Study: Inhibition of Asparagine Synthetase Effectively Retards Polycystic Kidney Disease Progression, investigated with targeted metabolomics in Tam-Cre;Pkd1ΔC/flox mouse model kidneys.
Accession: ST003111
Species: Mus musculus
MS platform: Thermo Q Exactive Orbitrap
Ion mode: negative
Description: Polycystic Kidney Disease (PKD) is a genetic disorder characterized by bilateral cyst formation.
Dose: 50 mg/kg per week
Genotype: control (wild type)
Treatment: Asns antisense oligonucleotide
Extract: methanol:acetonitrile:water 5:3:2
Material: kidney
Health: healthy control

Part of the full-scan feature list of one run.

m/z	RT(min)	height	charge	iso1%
125.007	0.66	4.4e5	-	-
299.101	0.66	3.5e5	-	-
197.022	0.66	3.4e5	-	-
314.101	0.66	2.6e5	-	-
830.323	0.66	2.2e5	-	-
125.004	0.66	2.2e5	-	-
174.088	0.66	1.6e5	-	-
818.277	0.66	1.5e5	-	-
303.096	0.66	1.4e5	-	-
348.107	0.66	1.3e5	-	-
160.038	0.66	1.1e5	-	-
93.973	0.66	1.0e5	-	-
379.095	0.66	9.5e4	-	-
202.083	0.66	8.3e4	-	-
174.077	0.66	7.9e4	-	-
250.022	0.66	7.8e4	-	-
528.107	0.66	5.8e4	-	-
410.127	0.66	4.8e5	-	-
285.113	0.66	4.3e5	-	-
375.154	0.66	4.1e5	-	-
423.030	0.66	3.9e5	-	-
623.179	0.66	3.5e5	-	-
85.004	0.66	2.3e5	-	-
298.114	0.66	2.3e5	-	-
72.009	0.66	2.1e5	-	-
115.040	0.66	1.8e5	-	-
158.939	0.66	1.8e5	-	-
127.051	0.66	1.7e5	-	-
321.130	0.66	1.6e5	-	-
480.184	0.66	1.5e5	-	-
264.109	0.66	1.3e5	-	-
317.114	0.66	1.1e5	-	-
237.091	0.66	1.0e5	-	-
82.030	0.66	7.8e4	-	-
100.040	0.66	6.8e4	-	-
492.079	0.66	5.9e4	-	-
146.082	0.66	3.0e5	-	-
206.103	0.66	2.6e5	-	-
119.035	0.66	2.1e5	-	-
253.093	0.66	1.1e5	-	-
669.203	0.66	8.5e4	-	-
122.025	0.66	7.7e4	-	-
466.124	0.67	4.9e5	-	-
162.077	0.67	4.3e5	-	-
140.012	0.67	4.3e5	-	-
275.023	0.67	3.8e5	-	-
102.056	0.67	2.9e5	-	-
166.029	0.67	2.7e5	-	-
120.013	0.67	1.8e5	-	-
99.045	0.67	6.1e4	-	-
341.109	0.67	3.9e5	-	-
295.065	0.67	3.1e5	-	-
293.049	0.67	3.1e5	-	-
401.130	0.67	2.4e5	-	-
155.046	0.68	5.8e5	-	-
271.004	0.68	2.8e5	-	-
227.104	0.68	1.2e5	-	-
65.015	0.68	1.1e5	-	-
233.030	0.68	5.9e5	-	-
144.067	0.68	5.9e5	-	-
219.015	0.68	5.2e5	-	-
217.119	0.68	4.7e5	-	-
85.030	0.68	4.4e5	-	-
187.109	0.68	4.2e5	-	-
158.082	0.68	4.0e5	-	-
157.087	0.68	4.0e5	-	-
125.018	0.68	3.9e5	-	-
112.052	0.68	3.9e5	-	-
129.056	0.68	3.0e5	-	-
261.134	0.68	2.9e5	-	-
198.050	0.68	2.8e5	-	-
101.024	0.68	2.7e5	-	-
188.093	0.68	2.6e5	-	-
195.033	0.68	2.6e5	-	-
87.045	0.68	2.1e5	-	-
185.082	0.68	2.0e5	-	-
143.071	0.68	1.8e5	-	-
171.066	0.68	1.6e5	-	-
163.061	0.68	1.4e5	-	-
142.051	0.68	1.3e5	-	-
156.067	0.68	1.2e5	-	-
193.072	0.68	1.1e5	-	-
247.118	0.68	1.0e5	-	-
524.784	0.69	4.2e5	-	-
228.049	0.69	3.7e5	-	-
145.014	0.69	3.5e5	-	-
280.078	0.69	3.1e5	-	-
212.065	0.69	2.9e5	-	-
337.015	0.69	2.9e5	-	-
184.059	0.69	2.9e5	-	-
222.098	0.69	2.4e5	-	-
384.104	0.69	2.3e5	-	-
171.103	0.69	1.9e5	-	-
220.083	0.69	1.4e5	-	-
222.015	0.69	1.2e5	-	-
214.016	0.69	1.2e5	-	-
196.060	0.69	9.9e4	-	-
204.124	0.69	8.9e4	-	-
156.028	0.69	2.5e5	-	-
178.973	0.69	2.3e5	-	-
562.126	0.69	2.1e5	-	-
221.121	0.69	1.3e5	-	-
641.091	0.69	8.5e4	-	-
687.007	0.70	5.4e5	-	-
783.026	0.70	5.0e5	-	-
370.017	0.70	4.8e5	-	-
509.022	0.70	4.1e5	-	-
288.014	0.70	3.9e5	-	-
191.995	0.70	3.8e5	-	-
413.003	0.70	3.6e5	-	-
480.123	0.70	3.6e5	-	-
495.006	0.70	3.5e5	-	-
739.000	0.70	2.8e5	-	-
560.978	0.70	2.8e5	-	-
865.029	0.70	2.7e5	-	-
426.982	0.70	2.2e5	-	-
356.001	0.70	2.2e5	-	-
602.010	0.70	2.0e5	-	-
520.007	0.70	2.0e5	-	-
672.991	0.70	1.9e5	-	-
282.958	0.70	1.9e5	-	-
478.975	0.70	1.8e5	-	-
364.961	0.70	1.5e5	-	-
726.132	0.70	1.5e5	-	-
317.977	0.70	1.3e5	-	-
402.037	0.70	1.1e5	-	-
628.965	0.70	1.1e5	-	-
577.009	0.70	1.1e5	-	-
101.061	0.70	1.0e5	-	-
630.114	0.70	8.9e4	-	-
792.971	0.70	5.8e4	-	-
797.042	0.70	5.6e5	1	23
331.000	0.70	4.5e5	-	-
656.997	0.70	4.0e5	-	-
452.020	0.70	3.7e5	-	-
574.994	0.70	3.5e5	-	-
534.023	0.70	3.3e5	-	-
492.990	0.70	3.3e5	-	-
642.981	0.70	3.1e5	-	-
724.984	0.70	2.6e5	-	-
616.026	0.70	2.4e5	-	-
438.004	0.70	2.4e5	-	-
170.044	0.70	2.2e5	-	-
879.045	0.70	2.2e5	-	-
344.979	0.70	2.1e5	-	-
806.987	0.70	2.0e5	-	-
591.025	0.70	1.9e5	-	-
644.129	0.70	1.9e5	-	-
821.003	0.70	1.8e5	-	-
396.972	0.70	1.7e5	-	-
260.976	0.70	1.6e5	-	-
784.984	0.70	1.5e5	-	-
227.065	0.70	1.5e5	-	-
590.989	0.70	1.4e5	-	-
70.338	0.70	1.4e5	-	-
481.983	0.70	1.3e5	-	-
780.032	0.70	1.2e5	-	-
399.980	0.70	8.5e4	-	-
947.031	0.70	8.3e4	-	-
688.964	0.70	8.0e4	-	-
236.065	0.70	7.9e4	-	-
68.780	0.70	7.7e4	-	-
416.053	0.70	6.4e4	-	-
458.075	0.70	5.8e4	-	-
702.981	0.70	2.6e5	-	-
881.003	0.70	2.3e5	-	-
210.008	0.70	1.4e5	-	-
467.994	0.70	1.3e5	-	-
171.027	0.70	1.3e5	-	-
904.964	0.70	1.3e5	-	-
903.006	0.70	1.1e5	-	-
480.985	0.70	8.1e4	-	-
200.054	0.70	7.6e4	-	-
76.256	0.70	7.6e4	-	-
813.015	0.71	5.1e5	1	25
538.975	0.71	4.8e5	1	16
620.978	0.71	4.6e5	1	20
895.018	0.71	2.1e5	-	-
836.977	0.71	1.5e5	-	-
549.997	0.71	1.4e5	-	-
918.980	0.71	1.2e5	-	-
632.000	0.71	1.1e5	-	-
796.006	0.71	7.0e4	-	-
755.976	0.71	6.3e4	-	-
467.967	0.71	6.2e4	-	-
456.972	0.71	4.7e5	-	-
799.000	0.71	3.4e5	1	35
814.974	0.71	2.8e5	1	39
910.993	0.71	1.6e5	-	-
896.977	0.71	1.6e5	-	-
524.959	0.71	1.1e5	-	-
145.098	0.71	1.0e5	-	-
213.086	0.71	7.1e4	-	-
124.009	0.71	6.3e4	-	-
70.555	0.71	6.1e4	-	-
732.971	0.72	4.6e5	-	-
828.989	0.72	3.3e5	1	24
389.988	0.72	2.7e5	-	-
748.985	0.72	1.5e5	-	-
385.991	0.72	1.3e5	-	-
